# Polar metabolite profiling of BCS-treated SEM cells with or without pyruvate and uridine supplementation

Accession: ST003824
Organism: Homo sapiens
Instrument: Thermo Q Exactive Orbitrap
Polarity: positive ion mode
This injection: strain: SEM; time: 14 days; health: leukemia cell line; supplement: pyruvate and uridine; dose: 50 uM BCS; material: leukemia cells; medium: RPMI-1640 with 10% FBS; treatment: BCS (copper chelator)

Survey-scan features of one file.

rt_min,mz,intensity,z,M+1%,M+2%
11.23,116.034,5.4e4,-,-,-
11.23,353.092,5.0e4,-,-,-
11.26,215.006,1.7e5,-,-,-
11.26,222.108,1.2e5,-,-,-
11.26,156.026,6.9e4,-,-,-
11.26,375.073,6.3e4,-,-,-
11.26,221.014,4.2e4,-,-,-
11.26,319.112,4.0e4,-,-,-
11.28,175.180,8.1e4,-,-,-
11.28,529.987,6.9e4,-,-,-
11.28,429.036,5.1e4,-,-,-
11.28,330.028,4.4e4,-,-,-
11.28,281.098,3.8e4,-,-,-
11.31,362.118,1.2e5,-,-,-
11.31,210.100,3.9e4,-,-,-
11.33,375.112,1.2e5,-,-,-
11.33,196.982,4.5e4,-,-,-
11.33,427.096,3.6e4,-,-,-
11.36,181.008,2.5e5,-,-,-
11.36,431.100,8.7e4,-,-,-
11.36,744.078,5.7e4,-,-,-
11.36,450.017,4.9e4,-,-,-
11.38,350.154,5.5e5,1,13,-
11.38,175.144,1.4e5,-,-,-
11.38,287.086,6.2e4,-,-,-
11.38,408.159,5.8e4,-,-,-
11.38,538.163,3.9e4,-,-,-
11.41,343.052,4.6e5,1,12,8
11.41,631.165,1.7e5,1,25,-
11.41,363.149,1.2e5,-,-,-
11.41,158.044,3.8e4,-,-,-
11.49,166.071,5.6e5,-,-,-
11.49,404.023,3.8e5,1,11,-
11.49,505.068,3.4e5,-,-,-
11.49,147.076,2.6e5,-,-,-
11.49,180.086,2.4e5,-,-,-
11.49,132.065,2.1e5,-,-,-
11.49,185.092,1.6e5,-,-,-
11.49,258.109,1.4e5,-,-,-
11.49,247.092,1.1e5,-,-,-
